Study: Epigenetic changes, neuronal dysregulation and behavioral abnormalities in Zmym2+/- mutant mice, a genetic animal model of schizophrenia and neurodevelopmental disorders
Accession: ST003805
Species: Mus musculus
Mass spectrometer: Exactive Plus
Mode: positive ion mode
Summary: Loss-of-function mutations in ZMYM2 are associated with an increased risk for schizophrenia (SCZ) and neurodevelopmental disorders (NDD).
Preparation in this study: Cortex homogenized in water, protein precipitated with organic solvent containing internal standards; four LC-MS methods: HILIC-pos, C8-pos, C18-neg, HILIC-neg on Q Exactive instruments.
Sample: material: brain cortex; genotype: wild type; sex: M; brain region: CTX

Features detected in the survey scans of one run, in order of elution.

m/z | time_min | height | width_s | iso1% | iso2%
898.628 | 9.48 | 7.7e4 | 2 | - | -
344.316 | 9.48 | 7.6e4 | 3 | - | -
907.620 | 9.48 | 2.2e5 | 4 | 55 | -
439.379 | 9.48 | 1.1e5 | 24 | - | -
300.290 | 9.48 | 9.8e4 | 21 | - | -
623.501 | 9.48 | 9.1e4 | 3 | - | -
397.368 | 9.48 | 8.2e4 | 160 | - | -
416.373 | 9.48 | 7.3e4 | 3 | - | -
484.436 | 9.48 | 7.3e4 | 3 | - | -
251.047 | 9.49 | 1.1e5 | 6 | - | -
766.655 | 9.49 | 7.6e4 | 4 | - | -
444.405 | 9.49 | 7.3e4 | 5 | - | -
934.655 | 9.49 | 7.3e4 | 2 | - | -
901.602 | 9.49 | 8.5e4 | 3 | - | -
526.411 | 9.49 | 7.5e4 | 3 | - | -
602.588 | 9.49 | 1.2e5 | 4 | - | -
603.535 | 9.49 | 1.0e5 | 8 | - | -
620.562 | 9.49 | 1.0e5 | 2 | - | -
269.247 | 9.49 | 8.7e4 | 260 | - | -
620.597 | 9.50 | 6.4e5 | 4 | 42 | -
833.651 | 9.50 | 4.3e5 | 3 | - | -
707.502 | 9.50 | 2.2e5 | 3 | 63 | -
756.634 | 9.50 | 1.9e5 | 13 | 54 | -
668.561 | 9.50 | 1.2e5 | 2 | - | -
570.510 | 9.50 | 1.1e5 | 7 | - | -
634.578 | 9.50 | 7.1e4 | 2 | - | -
551.504 | 9.50 | 7.1e4 | 3 | - | -
700.588 | 9.50 | 5.4e5 | 3 | 51 | 17
625.518 | 9.50 | 1.6e5 | 3 | - | -
605.512 | 9.50 | 1.3e5 | 5 | - | -
589.531 | 9.50 | 9.3e4 | 14 | - | -
514.411 | 9.50 | 8.4e4 | 5 | - | -
498.453 | 9.50 | 7.5e4 | 2 | - | -
642.581 | 9.51 | 2.0e5 | 2 | 59 | -
481.462 | 9.51 | 1.5e5 | 5 | - | -
428.373 | 9.51 | 1.3e5 | 64 | - | -
833.611 | 9.51 | 8.8e4 | 5 | - | -
758.569 | 9.51 | 8.1e4 | 4 | - | -
500.395 | 9.51 | 8.0e4 | 6 | - | -
807.650 | 9.51 | 7.2e4 | 2 | - | -
601.521 | 9.51 | 7.2e4 | 2 | - | -
236.063 | 9.51 | 1.4e5 | 2 | - | -
853.678 | 9.51 | 1.3e5 | 3 | 74 | -
569.433 | 9.51 | 9.5e4 | 11 | - | -
768.588 | 9.52 | 2.7e5 | 4 | 70 | -
774.657 | 9.52 | 1.4e5 | 4 | - | -
612.484 | 9.52 | 7.2e4 | 9 | - | -
726.541 | 9.52 | 5.4e5 | 4 | - | -
756.583 | 9.52 | 3.5e5 | 4 | - | -
866.635 | 9.52 | 2.1e5 | 2 | - | -
833.703 | 9.52 | 2.0e5 | 4 | - | -
742.575 | 9.52 | 1.4e5 | 3 | - | -
910.630 | 9.52 | 8.9e4 | 3 | - | -
528.499 | 9.52 | 8.4e4 | 8 | - | -
916.646 | 9.52 | 8.3e4 | 2 | - | -
457.272 | 9.52 | 7.1e4 | 3 | - | -
236.066 | 9.53 | 3.8e5 | 2 | - | -
829.687 | 9.53 | 2.2e5 | 4 | - | -
288.282 | 9.53 | 1.9e5 | 2 | - | -
857.719 | 9.53 | 1.8e5 | 3 | 59 | -
774.253 | 9.53 | 1.4e5 | 3 | - | -
664.623 | 9.53 | 1.3e5 | 4 | 49 | -
540.427 | 9.53 | 7.7e4 | 83 | - | -
600.556 | 9.53 | 1.8e5 | 5 | 42 | -
798.636 | 9.53 | 1.6e5 | 4 | 77 | -
775.254 | 9.53 | 1.1e5 | 3 | 72 | -
752.635 | 9.53 | 7.6e4 | 4 | - | -
888.647 | 9.53 | 1.5e5 | 4 | 57 | -
596.597 | 9.53 | 1.2e5 | 3 | - | -
470.421 | 9.53 | 1.0e5 | 36 | - | -
933.636 | 9.53 | 9.8e4 | 4 | - | -
743.579 | 9.53 | 8.1e4 | 5 | - | -
773.653 | 9.54 | 3.0e5 | 4 | - | -
727.545 | 9.54 | 2.4e5 | 4 | - | -
757.590 | 9.54 | 9.7e4 | 7 | - | -
284.332 | 9.54 | 8.3e4 | 5 | - | -
371.327 | 9.54 | 8.3e4 | 7 | - | -
675.532 | 9.54 | 7.2e4 | 3 | - | -
928.586 | 9.54 | 9.1e4 | 2 | - | -
633.507 | 9.55 | 2.7e5 | 7 | 56 | -
758.650 | 9.55 | 1.9e5 | 5 | - | -
822.542 | 9.55 | 1.8e5 | 3 | 47 | -
528.462 | 9.55 | 7.1e4 | 3 | - | -
652.588 | 9.55 | 4.1e5 | 5 | 47 | -
804.638 | 9.55 | 2.2e5 | 6 | - | -
640.579 | 9.55 | 1.4e5 | 4 | - | -
864.266 | 9.55 | 9.8e4 | 3 | 84 | 83
825.617 | 9.55 | 9.5e4 | 9 | - | -
832.663 | 9.56 | 4.5e5 | 3 | - | -
934.601 | 9.56 | 3.2e5 | 3 | 52 | -
912.620 | 9.56 | 1.5e5 | 3 | 57 | -
450.157 | 9.56 | 8.2e4 | 8 | - | -
800.557 | 9.56 | 5.9e5 | 3 | 47 | -
642.566 | 9.56 | 2.8e5 | 3 | 43 | -
792.673 | 9.56 | 2.1e5 | 3 | 46 | -
842.590 | 9.56 | 1.4e5 | 5 | 56 | -
886.630 | 9.56 | 1.3e5 | 6 | - | -
453.358 | 9.56 | 7.4e4 | 3 | - | -
537.536 | 9.57 | 2.3e5 | 48 | - | -
844.583 | 9.57 | 1.9e5 | 4 | 55 | -
